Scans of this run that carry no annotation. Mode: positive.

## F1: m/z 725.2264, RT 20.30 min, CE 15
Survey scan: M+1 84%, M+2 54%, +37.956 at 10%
102.0118  17, 112.8958  18, 135.0784  45, 176.8709  22, 207.0287  27, 209.0052  19, 210.1253  50, 221.0865  35, 236.0825  22, 348.8466  33, 365.7073  18, 440.3391  21, 455.3244  29, 462.3740  24, 469.3680  28, 477.1985  19, 483.3051  25, 495.0317  33, 509.4560  22, 569.4088  20, 581.8741  27, 589.3888  100, 641.8899  18, 645.4781  28, 645.4897  21, 651.0625  29, 686.4427  23, 691.6596  20

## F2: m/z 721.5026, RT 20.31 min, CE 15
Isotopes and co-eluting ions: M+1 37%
112.0754  70, 173.1599  59, 175.1388  65, 186.8272  65, 223.0634  67, 235.1473  46, 240.8615  50, 291.2283  37, 332.2916  48, 336.0992  43, 341.2666  50, 347.6924  100, 368.3020  39, 369.1642  46, 385.2119  39, 434.2642  65, 441.2584  50, 448.7198  43, 453.4266  87, 482.8384  76, 500.0149  41, 577.0602  61, 644.4907  98, 677.4035  72, 680.4037  43, 696.6002  37, 705.5907  43, 721.5060  65

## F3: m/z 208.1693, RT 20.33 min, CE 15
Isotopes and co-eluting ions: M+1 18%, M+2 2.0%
136.0752  4, 150.0926  3, 151.0979  6, 162.0869  5, 162.0920  17, 163.1001  3, 165.1176  7, 176.1077  19, 177.1151  19, 178.1224  37, 179.1254  4, 192.1382  65, 193.1447  56, 193.1688  3, 194.1510  11, 208.1688  100

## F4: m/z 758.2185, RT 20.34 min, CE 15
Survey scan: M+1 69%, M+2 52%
147.0655  25, 207.0324  15, 221.0846  26, 265.0202  6, 266.9987  16, 281.0502  100, 282.0505  28, 283.0473  12, 326.9647  19, 327.9670  4, 341.0169  46, 342.0178  11, 343.0121  8, 355.0690  21, 356.0655  6, 415.0363  18, 416.0379  5, 429.0866  13, 430.0948  6, 503.1016  14, 504.1073  4, 505.1054  4, 758.2177  12

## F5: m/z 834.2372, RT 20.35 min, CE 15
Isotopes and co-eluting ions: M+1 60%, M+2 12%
140.0601  16, 147.0651  21, 148.0678  9, 207.0317  21, 210.0277  10, 221.0841  55, 222.0857  24, 223.0822  15, 261.0112  9, 266.9994  24, 267.9997  26, 268.9976  17, 281.0520  76, 282.0475  22, 282.0551  26, 283.0471  31, 299.0600  9, 326.9620  18, 341.0170  26, 342.0184  28, 343.0132  18, 355.0688  100, 355.0766  29, 356.0685  65, 357.0611  35, 357.0750  10, 430.0841  10, 834.2344  21

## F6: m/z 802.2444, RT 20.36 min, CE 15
125.0974  16, 176.8699  15, 249.1466  15, 252.2329  18, 260.2870  20, 267.1346  19, 278.1869  15, 327.0899  32, 334.2246  15, 426.3594  25, 451.2368  19, 469.2213  15, 473.9751  16, 492.2247  13, 517.4386  18, 533.3068  22, 533.4542  20, 533.5178  24, 542.4642  23, 569.4205  22, 649.3758  28, 665.4401  14, 707.2915  22, 707.5046  36, 730.6983  27, 751.6533  15, 769.6962  25, 784.3254  100

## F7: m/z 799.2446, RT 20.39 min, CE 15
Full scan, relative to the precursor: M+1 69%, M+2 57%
135.8659  15, 151.0227  15, 272.7699  40, 298.6835  14, 302.7747  18, 331.1047  17, 363.9222  19, 413.1805  15, 446.4553  15, 462.0500  19, 492.1935  15, 500.2228  15, 523.4708  22, 525.2629  15, 526.0587  16, 531.6773  20, 531.8956  16, 553.4049  100, 554.4276  18, 580.6725  20, 665.0605  24, 679.8016  20, 686.2251  16, 702.9330  19, 704.0560  18, 710.0235  16, 761.2617  22, 763.8925  19

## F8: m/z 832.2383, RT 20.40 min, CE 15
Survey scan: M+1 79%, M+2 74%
147.0661  11, 191.1816  4, 207.0326  17, 221.0835  53, 222.0858  8, 266.9990  39, 268.0004  5, 269.0002  4, 281.0500  75, 282.0515  16, 283.0445  5, 283.0510  6, 324.9850  5, 326.9648  13, 341.0154  15, 355.0691  100, 356.0620  10, 356.0727  18, 356.0796  5, 357.0602  5, 357.0694  12, 400.9827  13, 415.0325  9, 416.0327  6, 429.0867  5, 503.1093  6, 757.6772  5, 832.2370  20

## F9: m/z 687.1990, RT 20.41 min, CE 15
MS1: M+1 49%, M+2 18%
147.0649  19, 148.0690  17, 207.0342  46, 221.0832  25, 222.0842  30, 222.0912  15, 223.0808  43, 267.0014  31, 268.0077  16, 268.9937  26, 282.0495  18, 326.9785  16, 341.0128  40, 341.0208  31, 342.0186  78, 342.0262  18, 343.0126  100, 344.0143  31, 355.0716  38, 357.0663  56, 358.0673  20, 402.9855  21, 429.0866  20, 430.0891  53, 431.0826  71, 432.0844  52, 619.8820  41, 687.2045  18

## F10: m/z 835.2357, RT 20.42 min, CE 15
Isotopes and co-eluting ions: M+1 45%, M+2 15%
161.8261  9, 207.0329  21, 208.0428  8, 221.0769  8, 221.0853  51, 222.0876  20, 223.0824  8, 266.9939  10, 266.9991  30, 267.9993  30, 281.0518  66, 282.0487  27, 283.0477  35, 284.0458  31, 326.9698  8, 328.9646  8, 341.0158  14, 341.0241  14, 342.0256  11, 343.0125  13, 355.0717  61, 356.0704  91, 357.0677  100, 358.0700  24, 430.0941  15, 431.0851  17, 495.7108  9, 835.2348  21

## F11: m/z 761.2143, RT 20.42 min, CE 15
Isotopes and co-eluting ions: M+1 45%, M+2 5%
147.0654  69, 149.0452  19, 149.0642  20, 207.0342  58, 221.0837  37, 221.0884  19, 223.0840  25, 266.9997  30, 268.9944  30, 281.0482  100, 281.0546  58, 282.0508  89, 283.0425  54, 283.0540  35, 326.9628  22, 326.9720  19, 341.0117  19, 341.0210  25, 342.0158  33, 342.0217  20, 343.0164  85, 356.0742  22, 357.0674  41, 416.0435  24, 430.0912  32, 431.0831  46, 505.0951  18, 761.2156  30

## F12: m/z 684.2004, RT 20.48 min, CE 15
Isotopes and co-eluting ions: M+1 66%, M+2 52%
147.0658  19, 149.0455  7, 207.0329  35, 208.0345  6, 221.0842  45, 222.0877  5, 266.9980  22, 268.0007  7, 281.0513  23, 282.0531  6, 324.9877  11, 325.9861  5, 341.0180  100, 342.0177  34, 343.0132  14, 355.0687  42, 356.0734  14, 357.0700  10, 400.9853  12, 401.9864  4, 429.0857  47, 430.0881  21, 431.0874  15, 684.1966  15

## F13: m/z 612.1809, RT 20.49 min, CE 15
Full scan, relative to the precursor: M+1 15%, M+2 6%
147.0671  20, 148.0633  19, 149.0485  10, 149.0618  10, 150.0471  17, 221.0838  66, 222.0823  21, 223.0843  48, 251.9686  10, 266.9980  100, 267.9985  42, 268.0037  16, 268.9972  58, 269.9961  20, 270.0007  12, 281.0513  81, 282.0521  40, 283.0479  48, 326.9638  12, 327.9665  16, 355.0711  79, 356.0678  78, 357.0683  91, 358.0615  15, 358.0710  26, 401.9858  30, 402.9819  17, 481.4888  12

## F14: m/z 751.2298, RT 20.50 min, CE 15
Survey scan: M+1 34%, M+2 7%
112.8971  21, 121.1040  31, 148.0984  39, 211.2070  33, 236.1525  24, 244.7849  33, 249.2052  22, 348.2054  22, 367.1127  33, 415.1365  22, 443.7109  31, 444.3864  32, 475.3810  48, 487.0461  27, 550.5600  28, 559.4783  22, 560.5847  36, 636.6049  44, 672.0327  33, 675.5331  27, 686.0425  61, 687.2029  22, 692.9520  31, 716.1792  26, 733.0873  27, 746.4525  100, 747.8777  28, 749.4276  33

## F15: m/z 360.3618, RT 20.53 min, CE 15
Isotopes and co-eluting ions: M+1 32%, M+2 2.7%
126.0551  4, 136.0782  5, 136.1123  5, 138.9065  6, 153.0920  4, 156.1324  39, 179.1155  9, 189.9470  11, 228.7923  6, 240.2720  7, 243.1116  6, 251.8892  13, 262.1638  7, 268.2985  100, 269.2994  21, 269.3047  8, 270.3037  6, 272.2726  27, 282.2867  5, 304.1325  7, 310.9264  6, 326.9666  5, 327.9750  5, 331.1255  6, 332.3078  4, 335.2995  5, 360.3571  87, 360.3651  60

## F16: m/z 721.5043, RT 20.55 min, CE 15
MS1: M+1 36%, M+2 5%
101.0600  46, 113.0608  43, 123.0754  66, 153.0880  31, 155.1444  54, 157.9971  100, 184.0712  68, 218.9947  27, 229.1499  31, 248.7801  30, 268.3059  83, 288.2793  27, 327.3234  28, 372.1060  30, 417.1000  38, 449.5335  46, 469.4442  31, 565.5355  39, 586.2817  58, 614.8970  37, 625.5187  30, 648.3195  32, 687.4686  37, 688.5049  31, 691.4550  35, 707.4125  48, 709.8880  34, 721.4943  50

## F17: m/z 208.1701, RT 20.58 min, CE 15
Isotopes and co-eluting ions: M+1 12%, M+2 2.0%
136.0769  5, 148.0765  9, 152.1046  4, 162.0924  16, 165.1118  5, 165.1169  5, 176.1074  21, 177.1127  10, 178.1238  49, 192.1380  100, 193.1464  65, 208.1698  100

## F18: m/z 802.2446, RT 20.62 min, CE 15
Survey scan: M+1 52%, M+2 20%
112.8947  32, 139.0739  33, 185.1268  47, 253.2167  37, 275.2231  68, 287.7852  46, 296.2968  54, 313.2350  51, 320.7173  65, 321.2361  61, 353.2790  40, 407.1502  40, 491.2800  54, 517.3831  37, 519.5934  54, 521.4684  61, 540.5218  28, 576.9094  35, 578.6067  61, 632.5038  30, 640.5189  44, 665.4140  53, 745.3037  40, 776.6857  88, 777.6675  30, 778.5865  100, 778.6882  30, 800.6005  35

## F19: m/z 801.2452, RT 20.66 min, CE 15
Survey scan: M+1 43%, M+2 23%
107.9682  15, 127.8474  25, 153.0915  23, 163.8023  15, 222.1959  18, 426.3659  16, 434.8615  15, 436.6966  100, 488.1307  17, 506.3737  21, 507.3565  17, 513.3534  15, 523.8799  28, 548.8240  24, 550.0729  16, 563.1021  29, 564.9404  23, 582.7583  15, 592.6839  19, 605.5158  16, 606.0932  17, 608.2142  16, 618.3041  16, 623.2498  35, 632.8434  15, 637.8665  15, 645.7071  17, 690.1534  16

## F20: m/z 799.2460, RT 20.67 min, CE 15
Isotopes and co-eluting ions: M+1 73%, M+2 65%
135.1572  32, 184.0730  87, 260.8620  46, 309.9442  32, 314.2105  36, 324.7779  33, 334.6638  40, 377.3090  35, 405.2050  55, 405.6778  68, 429.0811  31, 439.7560  37, 458.0435  69, 462.3740  48, 485.2100  100, 491.0189  43, 491.1738  31, 514.5739  42, 537.4343  38, 540.9309  92, 640.3309  49, 653.7323  57, 659.9247  38, 661.4344  36, 743.4909  46, 754.4292  38, 755.0007  62, 784.4497  42

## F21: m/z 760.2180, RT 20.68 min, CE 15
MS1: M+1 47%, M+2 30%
147.0657  40, 207.0305  20, 208.0311  15, 209.0267  9, 221.0806  15, 221.0867  21, 223.0820  13, 268.9992  10, 281.0511  100, 282.0517  80, 283.0486  44, 284.0504  13, 326.9650  25, 327.9656  22, 341.0105  18, 341.0175  47, 342.0183  20, 343.0108  14, 343.0211  11, 355.0703  12, 415.0387  10, 416.0389  20, 417.0355  15, 429.0830  20, 430.0909  13, 503.1077  11, 505.1029  14, 760.2162  23

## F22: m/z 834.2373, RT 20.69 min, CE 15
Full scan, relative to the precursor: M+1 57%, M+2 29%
147.0649  19, 207.0319  15, 221.0861  65, 222.0873  12, 223.0811  14, 223.0851  7, 225.0409  10, 266.9998  30, 267.9992  19, 268.9904  7, 281.0505  83, 282.0493  25, 283.0450  12, 326.9667  11, 328.9628  10, 341.0126  18, 341.0211  15, 342.0161  24, 343.0154  19, 355.0691  100, 356.0680  60, 357.0683  34, 358.0662  11, 402.9752  7, 429.0908  9, 504.1126  7, 834.2300  22, 834.2464  15

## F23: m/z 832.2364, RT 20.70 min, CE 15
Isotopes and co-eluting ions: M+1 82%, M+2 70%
147.0645  16, 152.8940  23, 207.0314  22, 208.0319  8, 221.0849  54, 222.0912  7, 267.0009  28, 268.0027  7, 281.0499  82, 282.0497  30, 283.0460  12, 324.9851  5, 326.9627  7, 327.9707  5, 341.0186  49, 342.0156  6, 355.0697  100, 356.0648  18, 356.0728  35, 357.0669  20, 400.9848  13, 401.9832  5, 415.0388  6, 416.0322  8, 417.0306  9, 429.0883  13, 577.1293  5, 832.2358  24

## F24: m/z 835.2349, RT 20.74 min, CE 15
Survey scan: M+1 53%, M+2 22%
147.0675  15, 149.0460  10, 149.0646  16, 207.0355  11, 221.0872  42, 221.0925  14, 223.0798  13, 224.0863  9, 266.9992  29, 268.0044  11, 268.9955  25, 281.0511  49, 282.0515  36, 283.0461  45, 285.0529  14, 326.9632  12, 341.0178  12, 341.0244  11, 342.0172  19, 344.0122  10, 355.0696  100, 356.0691  58, 357.0680  90, 358.0627  18, 401.9833  17, 402.9815  16, 515.5370  11, 579.5344  11

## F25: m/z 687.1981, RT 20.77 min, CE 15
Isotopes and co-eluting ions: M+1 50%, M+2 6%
147.0638  17, 148.0670  29, 207.0258  14, 207.0353  26, 208.0319  17, 209.0316  19, 221.0838  17, 224.0808  12, 225.0424  11, 266.9953  14, 281.0502  22, 285.0085  11, 324.9852  32, 325.9838  11, 341.0201  54, 342.0161  87, 343.0159  100, 344.0130  30, 356.0673  12, 357.0692  34, 361.0278  16, 401.9807  11, 422.2281  13, 429.0922  15, 430.0850  18, 431.0820  32, 432.0818  18, 477.0057  18

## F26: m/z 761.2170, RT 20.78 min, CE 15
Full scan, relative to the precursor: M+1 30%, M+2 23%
147.0655  26, 150.0442  10, 207.0313  16, 221.0858  50, 221.0925  14, 223.0820  15, 266.9983  14, 269.9989  9, 281.0519  100, 282.0514  45, 283.0464  38, 283.0557  26, 284.0506  9, 301.0627  11, 325.9846  8, 341.0121  22, 341.0215  8, 342.0202  18, 343.0131  15, 355.0683  14, 356.0724  16, 357.0644  20, 430.0908  11, 431.0810  9, 504.1108  13, 505.1029  10, 507.0916  10, 761.2128  26

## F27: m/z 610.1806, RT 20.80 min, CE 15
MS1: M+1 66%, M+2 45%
147.0660  34, 149.0448  8, 207.0295  7, 221.0854  52, 265.0197  7, 266.9987  79, 268.0017  14, 268.9969  10, 281.0499  47, 282.0540  8, 283.0491  15, 326.9627  14, 326.9704  11, 327.9633  6, 332.8336  8, 346.8699  6, 355.0686  100, 356.0671  31, 357.0614  9, 357.0717  22, 358.0673  8, 384.9531  13, 400.9772  12, 400.9907  13, 401.9800  9, 409.4554  10, 415.0352  12, 610.1753  9

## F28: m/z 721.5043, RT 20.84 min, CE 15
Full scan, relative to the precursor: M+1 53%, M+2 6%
112.8965  74, 125.0592  21, 176.8789  37, 207.0343  36, 227.0465  25, 255.2340  28, 295.8794  25, 317.1090  100, 318.9771  26, 321.2498  33, 416.0593  29, 453.2124  26, 464.6755  42, 472.6958  30, 485.3260  32, 502.8926  26, 534.3683  26, 563.3640  55, 568.4879  28, 579.3356  29, 589.1829  25, 605.6201  26, 609.4457  22, 634.6197  26, 642.6060  22, 687.5028  26, 694.5303  26, 705.4924  26

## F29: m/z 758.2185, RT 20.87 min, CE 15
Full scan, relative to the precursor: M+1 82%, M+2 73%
147.0651  16, 149.0446  6, 207.0317  22, 221.0839  32, 222.0837  5, 223.0812  4, 266.9969  9, 281.0513  100, 282.0521  29, 283.0454  12, 299.0605  5, 324.9862  10, 326.9661  15, 327.9650  5, 341.0180  41, 342.0169  12, 343.0150  8, 355.0686  19, 356.0713  8, 357.0670  4, 415.0349  11, 416.0363  6, 429.0878  14, 430.0883  6, 503.0974  6, 503.1078  8, 504.1070  5, 758.2162  17

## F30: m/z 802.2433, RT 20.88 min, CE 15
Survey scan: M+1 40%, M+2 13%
147.0638  100, 163.1183  16, 281.0484  12, 296.2964  8, 311.2885  12, 365.1965  12, 381.2216  9, 405.3462  8, 433.7209  10, 441.3386  9, 450.7435  14, 477.2170  15, 494.2137  9, 495.7414  24, 507.3565  10, 547.4764  8, 559.5651  8, 561.3763  9, 566.1868  20, 650.1190  41, 653.8845  9, 665.4371  11, 731.4146  9, 732.2026  10, 741.5748  9, 753.6218  13, 775.6539  29, 795.1459  11

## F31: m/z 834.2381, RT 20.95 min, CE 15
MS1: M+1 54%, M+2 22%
147.0662  14, 149.0459  20, 207.0296  7, 207.0348  14, 221.0838  36, 221.0890  28, 222.0878  13, 266.9966  35, 267.9977  28, 269.0005  14, 281.0509  70, 282.0521  40, 283.0458  16, 283.0519  14, 285.0135  8, 326.9714  6, 327.9711  7, 341.0154  40, 342.0194  17, 343.0141  11, 355.0686  100, 356.0642  36, 356.0727  29, 356.0804  13, 357.0704  37, 358.0677  20, 416.0331  9, 834.2410  19

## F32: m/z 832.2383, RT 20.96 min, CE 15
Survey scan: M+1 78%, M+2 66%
147.0650  21, 207.0322  21, 221.0854  55, 222.0854  9, 266.9996  33, 268.0003  7, 281.0511  65, 282.0495  7, 283.0489  12, 326.9633  11, 341.0086  7, 341.0188  24, 342.0166  7, 343.0171  12, 355.0686  100, 356.0692  21, 356.0796  5, 357.0587  6, 357.0712  8, 400.9807  4, 401.9855  4, 415.0364  9, 429.0839  9, 832.2316  15, 832.2505  7

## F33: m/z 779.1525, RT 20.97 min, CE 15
116.8904  16, 117.1124  11, 198.0282  10, 227.2022  10, 279.3504  88, 306.7402  15, 308.3742  15, 331.2668  10, 430.3198  15, 471.2975  16, 475.8689  10, 495.4483  10, 496.4083  14, 502.4097  17, 507.4359  10, 507.4483  22, 523.4681  10, 523.4806  13, 550.6191  21, 583.2755  10, 641.4899  11, 696.6593  10, 700.4805  10, 721.6823  11, 735.6927  27, 745.4046  19, 751.0913  12, 779.1536  100

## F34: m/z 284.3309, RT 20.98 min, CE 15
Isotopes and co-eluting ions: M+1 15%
116.0048  20, 156.0669  11, 163.0649  13, 179.9701  11, 183.1022  9, 183.1705  13, 188.1268  9, 199.1502  9, 205.2217  12, 206.9944  12, 211.0948  9, 232.9563  9, 241.2861  12, 243.1319  9, 250.9691  10, 251.9708  47, 252.9388  15, 252.9499  40, 252.9556  13, 252.9660  8, 256.1151  17, 267.0018  21, 267.9938  8, 269.0015  28, 270.9735  10, 278.7352  100, 278.8210  41, 284.3289  60

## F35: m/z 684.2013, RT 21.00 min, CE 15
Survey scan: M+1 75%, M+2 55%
147.0651  24, 149.0463  7, 207.0324  36, 208.0339  10, 221.0842  36, 222.0876  13, 223.0825  4, 225.0439  6, 266.9997  35, 267.9982  7, 268.9962  6, 281.0518  32, 283.0491  5, 324.9868  19, 341.0178  100, 342.0180  42, 343.0149  20, 355.0705  33, 356.0711  17, 357.0670  5, 400.9796  13, 400.9876  8, 401.9849  7, 429.0890  58, 430.0890  18, 431.0871  14, 684.1938  9, 684.2091  10

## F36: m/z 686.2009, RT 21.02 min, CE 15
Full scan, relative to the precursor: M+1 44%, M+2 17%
147.0634  18, 207.0347  36, 208.0349  14, 209.0281  15, 221.0854  49, 223.0826  10, 266.9982  23, 267.9993  14, 268.9972  19, 281.0526  30, 283.0537  9, 324.9847  11, 341.0171  100, 342.0179  92, 343.0153  82, 343.0221  28, 344.0185  19, 355.0686  58, 356.0678  38, 357.0685  34, 401.9788  10, 402.9780  19, 429.0856  31, 430.0815  14, 430.0918  30, 431.0926  36, 432.0846  23, 686.2068  23

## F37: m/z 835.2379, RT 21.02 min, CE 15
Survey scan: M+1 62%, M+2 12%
147.0663  36, 207.0318  20, 221.0849  76, 222.0812  31, 223.0614  16, 223.0838  28, 266.9977  51, 268.9938  15, 281.0531  100, 282.0533  42, 283.0509  42, 319.7971  15, 326.9668  15, 327.9721  16, 341.0166  45, 343.0117  20, 355.0643  60, 355.0725  84, 356.0607  20, 356.0697  52, 357.0677  84, 358.0663  45, 359.0680  29, 390.4598  15, 415.0345  26, 417.0372  16, 462.9418  15, 563.5020  18

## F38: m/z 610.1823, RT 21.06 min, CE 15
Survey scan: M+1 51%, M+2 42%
147.0656  31, 149.0461  5, 153.0889  5, 221.0840  52, 222.0853  7, 250.9674  6, 266.9995  66, 267.9957  9, 268.0023  13, 268.9972  11, 275.6943  5, 281.0522  36, 282.0486  10, 310.3094  4, 355.0703  100, 356.0661  8, 356.0768  16, 357.0673  17, 357.0747  6, 384.9542  7, 400.9836  22, 400.9941  6, 401.9890  5, 402.9813  4, 464.2550  4, 502.3186  7, 610.1833  5

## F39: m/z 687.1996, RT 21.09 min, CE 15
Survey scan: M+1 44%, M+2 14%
147.0660  38, 149.0474  23, 207.0340  53, 208.0353  20, 221.0842  53, 222.0878  33, 266.9971  40, 267.9997  29, 268.0090  21, 281.0501  24, 282.0555  27, 284.0467  26, 326.9866  17, 341.0198  56, 342.0169  43, 342.0240  19, 343.0077  25, 343.0175  100, 344.0101  17, 355.0674  22, 357.0668  35, 402.9843  17, 429.0819  17, 429.0929  24, 430.0869  25, 430.0978  18, 431.0836  56, 432.0819  25

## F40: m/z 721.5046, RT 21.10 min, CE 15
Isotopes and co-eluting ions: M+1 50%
114.8925  54, 171.0085  41, 176.8741  25, 178.1246  28, 184.0737  100, 203.8558  45, 245.0417  41, 245.1383  73, 291.2250  88, 355.1066  30, 379.2947  52, 400.9808  27, 424.3985  29, 425.3239  27, 445.4048  25, 446.3355  30, 447.2838  25, 474.1434  55, 491.3009  61, 555.0754  52, 579.3420  39, 632.2222  34, 672.7027  80, 694.5585  27, 721.4985  77

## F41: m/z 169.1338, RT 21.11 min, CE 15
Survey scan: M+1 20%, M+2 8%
110.0849  77, 139.0511  62, 169.1347  100

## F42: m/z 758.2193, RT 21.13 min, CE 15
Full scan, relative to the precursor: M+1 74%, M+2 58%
147.0661  13, 149.0455  9, 207.0328  21, 208.0352  5, 221.0849  28, 266.9971  11, 281.0515  100, 282.0510  23, 283.0486  12, 299.0605  5, 324.9886  7, 326.9651  12, 341.0175  40, 342.0178  20, 343.0110  5, 355.0706  19, 356.0695  6, 357.0664  5, 415.0338  14, 417.0328  5, 429.0887  14, 503.1029  10, 503.1117  5, 504.1088  5, 758.2157  12

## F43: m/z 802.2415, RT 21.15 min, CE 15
112.8982  85, 167.1404  75, 174.1307  59, 184.0716  50, 255.2387  61, 283.1939  64, 287.0627  73, 425.0594  50, 434.3648  50, 505.3506  98, 507.3670  75, 520.3796  68, 566.8607  84, 574.4723  52, 578.3219  66, 584.7560  77, 597.6093  52, 626.2626  95, 643.2446  77, 664.4514  55, 665.4319  61, 669.2382  89, 752.5125  84, 772.3470  59, 775.6487  55, 784.9798  100, 795.6900  89, 799.9550  64

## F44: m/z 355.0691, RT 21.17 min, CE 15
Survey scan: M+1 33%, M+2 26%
107.0600  23, 112.0753  23, 144.0909  11, 149.0620  12, 184.1111  11, 186.9923  14, 190.1053  15, 208.1875  17, 209.0649  23, 228.2063  12, 239.1503  11, 241.9518  17, 250.9694  16, 260.2365  11, 266.0572  12, 266.9967  100, 267.9981  78, 268.9886  29, 271.2171  14, 299.0250  17, 300.6779  21, 324.1199  28, 324.9897  40, 325.9868  40, 326.9677  19, 327.0045  20, 341.0118  36, 342.1969  12

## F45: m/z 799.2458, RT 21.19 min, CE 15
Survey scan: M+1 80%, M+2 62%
111.0438  38, 154.1218  35, 161.1536  54, 181.7954  44, 208.2635  37, 302.9362  100, 308.1995  37, 366.3207  51, 377.6943  33, 391.0912  60, 431.9498  41, 444.9126  36, 512.1829  40, 528.4115  57, 567.3587  37, 572.3596  43, 575.5564  43, 623.3348  35, 638.0110  35, 649.0269  33, 674.2390  34, 688.5261  33, 700.1077  33, 706.1743  47, 721.8236  33, 755.6752  49, 756.2462  41, 757.1434  35

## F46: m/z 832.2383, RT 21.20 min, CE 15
147.0659  13, 207.0293  6, 207.0363  12, 221.0845  54, 222.0828  8, 223.0840  6, 225.0436  6, 266.9993  32, 267.9995  8, 281.0516  85, 282.0514  17, 283.0500  9, 326.9628  10, 327.9631  7, 341.0168  37, 342.0150  6, 355.0701  100, 356.0707  35, 357.0639  11, 357.0717  15, 400.9839  13, 401.9856  6, 415.0388  13, 429.0836  8, 429.0920  7, 430.0894  5, 832.2340  16, 832.2495  6

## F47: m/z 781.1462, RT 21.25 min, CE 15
121.0999  56, 130.0925  24, 221.0828  18, 255.2458  32, 273.8081  18, 283.2238  18, 317.0722  20, 353.3395  20, 354.3343  26, 369.0096  18, 371.0990  23, 372.1361  22, 482.3759  24, 482.4175  40, 495.0428  18, 509.4521  29, 523.4747  100, 535.4808  20, 537.4805  31, 550.9863  24, 551.4887  38, 576.9352  37, 588.7316  25, 702.3444  22, 714.2316  19, 768.7723  20, 779.1602  19, 781.1476  99

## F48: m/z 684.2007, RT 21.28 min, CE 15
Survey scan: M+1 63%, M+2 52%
147.0661  20, 149.0460  10, 207.0335  29, 221.0853  38, 222.0844  4, 266.9991  30, 268.0009  4, 281.0512  27, 282.0513  7, 324.9868  11, 341.0174  100, 342.0181  23, 343.0149  17, 355.0699  27, 356.0701  12, 357.0665  8, 400.9843  14, 402.9821  6, 429.0887  46, 430.0881  14, 431.0906  12, 684.2029  8

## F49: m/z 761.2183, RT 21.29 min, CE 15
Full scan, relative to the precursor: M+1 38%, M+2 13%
147.0662  49, 149.0452  14, 207.0290  12, 208.0343  24, 209.0353  14, 221.0810  11, 221.0874  18, 222.0810  24, 223.0837  12, 281.0514  100, 282.0507  69, 283.0491  90, 284.0550  16, 326.9594  12, 327.9600  17, 341.0154  58, 342.0217  31, 343.0142  26, 355.0699  17, 356.0684  13, 416.0352  16, 417.0294  14, 430.0925  18, 431.0789  23, 432.0865  11, 504.1034  11, 505.1078  14, 761.2222  23

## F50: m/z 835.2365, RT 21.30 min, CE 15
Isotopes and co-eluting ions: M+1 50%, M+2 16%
147.0663  32, 207.0343  29, 221.0848  65, 222.0835  12, 223.0789  13, 267.0009  29, 268.0004  15, 268.9995  10, 281.0489  43, 281.0558  29, 282.0512  26, 283.0504  29, 284.0449  12, 327.9686  10, 341.0192  22, 342.0161  17, 343.0102  11, 343.0170  10, 355.0677  73, 355.0780  13, 356.0703  80, 357.0659  100, 358.0713  11, 400.9793  10, 429.0843  13, 430.0935  10, 565.5171  12, 835.2366  26

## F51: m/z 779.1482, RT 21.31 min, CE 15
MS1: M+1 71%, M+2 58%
113.9625  9, 131.0721  7, 175.9670  95, 186.8274  6, 266.7563  5, 297.2414  11, 358.0630  7, 371.3187  5, 422.6659  7, 447.1889  6, 480.4084  7, 507.4333  8, 509.4430  11, 509.4708  11, 525.7896  6, 537.4906  5, 539.4991  6, 547.4666  6, 562.4903  6, 593.5308  6, 609.5956  5, 676.5432  9, 691.1664  9, 734.8799  8, 741.1326  6, 751.5464  5, 766.4615  6, 779.1486  100

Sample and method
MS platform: Waters SYNAPT G2-S
